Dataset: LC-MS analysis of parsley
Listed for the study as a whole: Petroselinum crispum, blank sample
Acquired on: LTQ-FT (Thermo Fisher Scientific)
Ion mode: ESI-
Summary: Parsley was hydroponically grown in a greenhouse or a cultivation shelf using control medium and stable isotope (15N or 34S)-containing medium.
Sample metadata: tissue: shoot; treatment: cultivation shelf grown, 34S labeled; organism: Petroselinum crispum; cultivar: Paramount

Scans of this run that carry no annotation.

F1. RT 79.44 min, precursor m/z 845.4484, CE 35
strong (>30%): 567.3752 585.3360
medium (5-30%): 415.3063 781.2137 827.5168
weak (<5%): 397.1482 665.7776 748.3735 761.5665 798.7313 801.2333 801.8552 813.4398 823.2610

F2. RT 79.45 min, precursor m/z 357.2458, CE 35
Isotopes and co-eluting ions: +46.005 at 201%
strong (>30%): 339.2689
medium (5-30%): 257.2849 273.3053 313.1483 323.3505 341.2635
weak (<5%): 201.1498 255.3147 259.0659 269.2614 271.3109 299.2161 311.1110 321.3626

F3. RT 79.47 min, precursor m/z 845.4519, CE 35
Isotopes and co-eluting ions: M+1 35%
strong (>30%): 567.3347 585.4315
medium (5-30%): 261.0756 405.2502 514.3645 781.1374 801.3817 827.5342
weak (<5%): 325.3831 540.2458 665.8015 683.4352 711.4264 748.5420

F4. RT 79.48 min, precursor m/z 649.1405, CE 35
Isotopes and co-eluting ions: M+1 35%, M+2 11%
strong (>30%): 606.2178
medium (5-30%): 420.1373 460.7807 503.2221 515.1682 516.7042 552.1628 554.2552 566.0989 567.3570 573.5820 621.4075 632.7952 641.0917

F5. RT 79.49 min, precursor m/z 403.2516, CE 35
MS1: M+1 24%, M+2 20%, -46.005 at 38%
strong (>30%): 339.3417 357.0620 385.3066
medium (5-30%): 131.0599 334.8951 345.2634 359.1760 367.2104 374.9554
weak (<5%): 179.0956 371.0315 376.4036 386.0837 396.9861

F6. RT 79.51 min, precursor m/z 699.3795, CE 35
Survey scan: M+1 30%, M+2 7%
strong (>30%): 653.1974
weak (<5%): 402.9683 543.7732 545.2080 612.3871 653.9869 671.1551 681.0440

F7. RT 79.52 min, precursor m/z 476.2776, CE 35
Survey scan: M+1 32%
strong (>30%): 279.3196
weak (<5%): 196.0471 457.7499

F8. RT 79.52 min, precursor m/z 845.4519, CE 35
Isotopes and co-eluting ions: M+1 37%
strong (>30%): 567.2471 585.3421
medium (5-30%): 397.3254 405.2816 587.4170 781.2270 788.2594 827.1572
weak (<5%): 514.3951 515.3447 682.8643 798.7975 801.8678 827.9290

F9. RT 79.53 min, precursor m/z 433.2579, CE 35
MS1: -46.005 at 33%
strong (>30%): 144.9686 387.1237
medium (5-30%): 152.9939 163.0580 287.3549 389.1087 415.4931
weak (<5%): 242.9836 263.1181 269.2998 271.1532 359.8177 369.4470 405.3557

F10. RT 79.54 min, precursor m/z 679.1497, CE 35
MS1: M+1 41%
strong (>30%): 635.3171
medium (5-30%): 633.3345 657.1587
weak (<5%): 275.2220 331.2325 474.5565 589.2784 592.7310 599.4084 608.9018 614.6403 632.7119 660.7380 661.3875

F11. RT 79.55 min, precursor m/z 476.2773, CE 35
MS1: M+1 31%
strong (>30%): 279.2595

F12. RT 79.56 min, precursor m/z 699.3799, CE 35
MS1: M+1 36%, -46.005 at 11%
strong (>30%): 653.2371
medium (5-30%): 397.1192 578.6608 624.1129 655.1273 680.4576 681.5658
weak (<5%): 437.4443 443.0692 635.3093 670.3940

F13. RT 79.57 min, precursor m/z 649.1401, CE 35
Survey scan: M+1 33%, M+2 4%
strong (>30%): 605.2796
medium (5-30%): 630.6779
weak (<5%): 355.4387 441.0317 588.4429 603.4031 605.9985 607.6888 631.4174

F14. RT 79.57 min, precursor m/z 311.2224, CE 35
strong (>30%): 293.3135
medium (5-30%): 171.0351 183.1570 197.0166 201.1944 211.2386 249.2868 267.2802 275.1989
weak (<5%): 227.1467 265.1733 291.0966

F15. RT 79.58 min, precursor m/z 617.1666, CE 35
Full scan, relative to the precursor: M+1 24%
strong (>30%): 571.2129
medium (5-30%): 190.8970 525.3798 559.0337 572.6883 598.4474
weak (<5%): 192.2289 415.1833 472.4094 531.3355 571.8546 580.5337 585.6243 599.3447

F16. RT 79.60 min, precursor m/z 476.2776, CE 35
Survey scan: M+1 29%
strong (>30%): 279.2397

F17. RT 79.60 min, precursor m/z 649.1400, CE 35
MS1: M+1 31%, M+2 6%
strong (>30%): 605.3669
medium (5-30%): 499.2513 546.0681 602.9006 604.7619 641.6948
weak (<5%): 441.2382 447.1677 463.1930 557.1658 594.9739 613.5776 629.9173 631.4492

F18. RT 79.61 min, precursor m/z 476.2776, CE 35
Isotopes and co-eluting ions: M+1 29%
strong (>30%): 279.2818
medium (5-30%): 280.2917

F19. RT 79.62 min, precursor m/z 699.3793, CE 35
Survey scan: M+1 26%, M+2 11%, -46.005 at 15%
strong (>30%): 653.2570
medium (5-30%): 631.6702 677.4562
weak (<5%): 293.1494 397.1581 415.3762 555.5131 594.4545 614.5943 637.6248 655.4327 680.7731 681.4521

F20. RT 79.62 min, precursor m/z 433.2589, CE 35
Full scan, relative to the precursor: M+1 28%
strong (>30%): 144.9651
medium (5-30%): 152.9779 162.9319 269.2011 288.9081 387.1132 389.0600 415.4739
weak (<5%): 256.2795 271.2107 285.2769 347.2650 371.2695 373.1051

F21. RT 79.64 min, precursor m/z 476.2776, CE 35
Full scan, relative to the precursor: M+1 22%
strong (>30%): 279.3018
medium (5-30%): 280.2788

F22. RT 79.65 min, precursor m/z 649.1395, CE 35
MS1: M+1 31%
strong (>30%): 605.1885
medium (5-30%): 477.3015 594.6064 603.2310 630.9026 631.5052 632.2955
weak (<5%): 463.1440 473.4585 493.0958 574.8117 602.5323 612.5130 613.4988

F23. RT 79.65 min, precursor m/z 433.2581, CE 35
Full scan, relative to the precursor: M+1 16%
strong (>30%): 145.0510
medium (5-30%): 153.0414 162.9473 287.2682 387.1397 389.2193 415.3473
weak (<5%): 386.0603 397.4671 411.7182 415.9519 418.2073

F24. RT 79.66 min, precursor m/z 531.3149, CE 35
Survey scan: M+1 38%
strong (>30%): 207.0824 368.9681 485.3060 496.3644
medium (5-30%): 319.2321 331.9528 380.9097 435.5100 455.2861 487.2396 488.5698 502.5545 513.1902 514.1943

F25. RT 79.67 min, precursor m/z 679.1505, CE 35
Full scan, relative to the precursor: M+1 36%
strong (>30%): 635.3597
medium (5-30%): 632.5402 661.2674
weak (<5%): 369.0621 608.0515 643.5292

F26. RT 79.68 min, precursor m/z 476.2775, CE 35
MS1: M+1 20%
strong (>30%): 279.2804
medium (5-30%): 280.2942
weak (<5%): 196.1002

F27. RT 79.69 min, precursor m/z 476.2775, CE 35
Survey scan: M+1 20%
strong (>30%): 279.2837 280.2684
medium (5-30%): 281.2957

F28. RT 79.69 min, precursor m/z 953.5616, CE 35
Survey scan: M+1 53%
strong (>30%): 476.3425 564.3557 582.1925 597.6312 645.4628 878.1562 881.8307 935.5888
medium (5-30%): 515.3835 779.2476 800.5884 805.1813 909.5169 911.5254

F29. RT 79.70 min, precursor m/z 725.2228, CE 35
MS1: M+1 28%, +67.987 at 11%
strong (>30%): 531.2277
medium (5-30%): 517.3202 553.4174
weak (<5%): 369.1271 409.2842 487.3655 549.2537 681.3980 702.5261

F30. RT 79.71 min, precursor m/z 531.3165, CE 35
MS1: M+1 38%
strong (>30%): 207.1659 295.2974 485.1113 487.5667 495.9074
medium (5-30%): 330.9160 342.1393 375.3842 413.5003 446.4935 463.3599 475.0402 501.0973 513.5718

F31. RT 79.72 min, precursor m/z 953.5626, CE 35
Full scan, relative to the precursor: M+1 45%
strong (>30%): 475.7558 563.3463 623.3132 732.6503 851.8876 871.5056 891.6759 935.4455
medium (5-30%): 585.3930 709.6686 775.5781 837.9088 865.3810 889.9449

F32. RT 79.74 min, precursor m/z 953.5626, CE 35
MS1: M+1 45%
strong (>30%): 511.5125 624.3004 823.4787 901.4575 913.0402 936.0815
medium (5-30%): 332.2039 419.2650 477.4189 578.1488 597.4898 909.1887 910.6578 936.8152

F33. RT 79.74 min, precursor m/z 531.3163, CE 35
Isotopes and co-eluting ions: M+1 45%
strong (>30%): 207.0155 485.1871 496.1741
medium (5-30%): 281.2509 285.0167 335.3102 351.0112 459.4598 463.1517 469.3870 471.7245 487.4940 495.2789 513.2839

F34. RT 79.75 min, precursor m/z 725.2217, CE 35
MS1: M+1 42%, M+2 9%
strong (>30%): 531.2490
medium (5-30%): 517.2996 549.2197
weak (<5%): 255.2763 363.2119 391.3062 469.2853 487.4740 553.3509 571.5610

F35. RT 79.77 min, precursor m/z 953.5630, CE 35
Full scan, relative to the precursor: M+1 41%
strong (>30%): 476.1780 767.2779 857.6721 881.3478 903.9125 907.1918 934.5591 935.9836 951.4165
medium (5-30%): 789.8188 823.6211 829.4244 841.3738 922.0847

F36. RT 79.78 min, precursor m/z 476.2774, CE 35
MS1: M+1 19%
strong (>30%): 279.3318 280.2671
medium (5-30%): 281.3022
weak (<5%): 196.0769

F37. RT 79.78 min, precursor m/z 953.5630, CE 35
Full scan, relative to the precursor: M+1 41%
strong (>30%): 476.1573 716.5717 818.0612 873.4791 891.0615
medium (5-30%): 477.3497 500.3999 514.3394 594.4886 637.1949 643.7349 826.5204 894.5689

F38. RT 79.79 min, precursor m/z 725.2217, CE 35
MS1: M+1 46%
strong (>30%): 531.3116
medium (5-30%): 517.4014 549.2769
weak (<5%): 369.0138 391.3885 447.0409 469.2941 553.4006

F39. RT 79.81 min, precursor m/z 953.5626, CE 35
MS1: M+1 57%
strong (>30%): 476.3604 477.3635 869.7675
medium (5-30%): 416.4325 439.8532 605.2742 675.5850 686.4150 783.7808 840.5938 856.0759 865.3825 910.1203 918.8920

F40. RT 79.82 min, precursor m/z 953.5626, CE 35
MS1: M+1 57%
strong (>30%): 625.2095 859.5395 937.7585
medium (5-30%): 363.0764 534.2988 551.9153 579.2769 758.9335 810.9099 833.7997 834.4778 911.7112 936.8110
weak (<5%): 478.4163

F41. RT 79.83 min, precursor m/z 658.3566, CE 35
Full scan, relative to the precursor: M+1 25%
strong (>30%): 279.2263 350.2252 364.2665 448.4485 476.3680 528.5536 594.6425 612.4786 613.2077 616.5294 621.9814 626.3006 628.0781 641.4751

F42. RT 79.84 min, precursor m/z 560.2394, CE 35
strong (>30%): 476.4019
medium (5-30%): 399.2935 514.1462
weak (<5%): 297.9657 363.4260 443.2578 488.4340 516.0272 542.5503

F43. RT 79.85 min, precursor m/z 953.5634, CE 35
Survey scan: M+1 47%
strong (>30%): 529.0355 625.2965 779.2650 851.2380 859.7200 932.5001 937.7692 939.3557
medium (5-30%): 301.8778 307.2587 811.3631 836.8018 839.1133 919.7885

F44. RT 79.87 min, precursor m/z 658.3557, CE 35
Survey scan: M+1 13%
strong (>30%): 476.2590 574.5661 612.1829 614.4781 626.1879 639.7576 648.7711
medium (5-30%): 409.3080 482.0732 554.8105 594.1332 596.9577 622.5342 630.5248

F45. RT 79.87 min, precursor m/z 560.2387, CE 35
strong (>30%): 476.4310
medium (5-30%): 399.2281 514.1811
weak (<5%): 363.2775 424.4264 513.3845 542.7165 543.3237

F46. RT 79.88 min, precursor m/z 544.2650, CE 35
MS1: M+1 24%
strong (>30%): 476.3583
medium (5-30%): 498.2662

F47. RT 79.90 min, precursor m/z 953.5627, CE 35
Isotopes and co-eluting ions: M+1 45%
strong (>30%): 859.5728
medium (5-30%): 362.9610 477.5111 491.4631 529.1053 552.5195 625.3304 631.8747 669.4450 737.0876 847.2606 909.3871 932.9504 937.6689

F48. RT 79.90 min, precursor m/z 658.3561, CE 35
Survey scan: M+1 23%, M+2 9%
strong (>30%): 387.3223 476.4194 612.3925 614.2336 622.2510 633.0660
medium (5-30%): 416.2168 433.3652 480.8743 529.9474 562.2849

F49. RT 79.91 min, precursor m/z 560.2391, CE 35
strong (>30%): 476.4320
weak (<5%): 399.3358 514.3669

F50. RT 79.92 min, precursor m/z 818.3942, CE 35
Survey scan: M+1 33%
strong (>30%): 476.2850
medium (5-30%): 458.4189 502.0130 508.3864 609.2213 670.7326 683.7010 756.9957 771.7235 772.6439 774.3143 799.6082 800.3564 801.2805

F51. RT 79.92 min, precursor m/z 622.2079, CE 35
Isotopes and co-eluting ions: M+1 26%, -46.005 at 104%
strong (>30%): 215.2076 261.2469 370.2943 454.3885 520.4072 532.5116 557.6196 558.3220 560.3744 563.3257 576.1080 595.7863 601.3055 604.3190

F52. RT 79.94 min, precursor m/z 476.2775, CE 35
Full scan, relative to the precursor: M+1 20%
strong (>30%): 279.2551

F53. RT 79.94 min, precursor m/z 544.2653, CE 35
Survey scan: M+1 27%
strong (>30%): 476.3318
weak (<5%): 416.4655

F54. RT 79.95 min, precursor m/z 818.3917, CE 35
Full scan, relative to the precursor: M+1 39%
strong (>30%): 476.4085
medium (5-30%): 281.2263 364.4064 400.6677 487.6964 516.2891 605.2005 622.8754 738.0807 754.2635 757.2195 799.6146 800.5208
weak (<5%): 728.7231

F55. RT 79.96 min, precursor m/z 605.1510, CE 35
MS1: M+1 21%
strong (>30%): 269.0523 545.2210 563.3137
medium (5-30%): 311.0351 443.2453 473.3087
weak (<5%): 447.2881 452.3267 455.2628 476.3788 587.2678

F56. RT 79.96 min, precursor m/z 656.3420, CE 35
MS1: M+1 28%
strong (>30%): 402.3681 508.5068 568.9528 610.8376 612.4980 620.2573 638.2914
medium (5-30%): 480.2175 499.9993 526.1334 552.3799 572.4569 620.8726 624.4993

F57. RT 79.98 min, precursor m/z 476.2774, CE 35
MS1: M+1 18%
strong (>30%): 279.2605

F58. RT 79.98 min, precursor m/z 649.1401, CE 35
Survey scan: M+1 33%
strong (>30%): 605.3130
medium (5-30%): 355.4408 532.6617 587.7073 606.5532 630.4082
weak (<5%): 316.8809 441.4893 452.1856 535.4615 554.2633 588.5729 601.9899 631.4012

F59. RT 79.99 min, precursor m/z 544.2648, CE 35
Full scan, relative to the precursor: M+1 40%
strong (>30%): 476.4295
weak (<5%): 498.3141

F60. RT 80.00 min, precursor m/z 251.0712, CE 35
strong (>30%): 149.1610 161.1131 163.1558 169.1270 204.9360 207.0554 208.1658 222.1853 223.0806 233.2780 235.1846
medium (5-30%): 205.9955 214.9863 232.1078
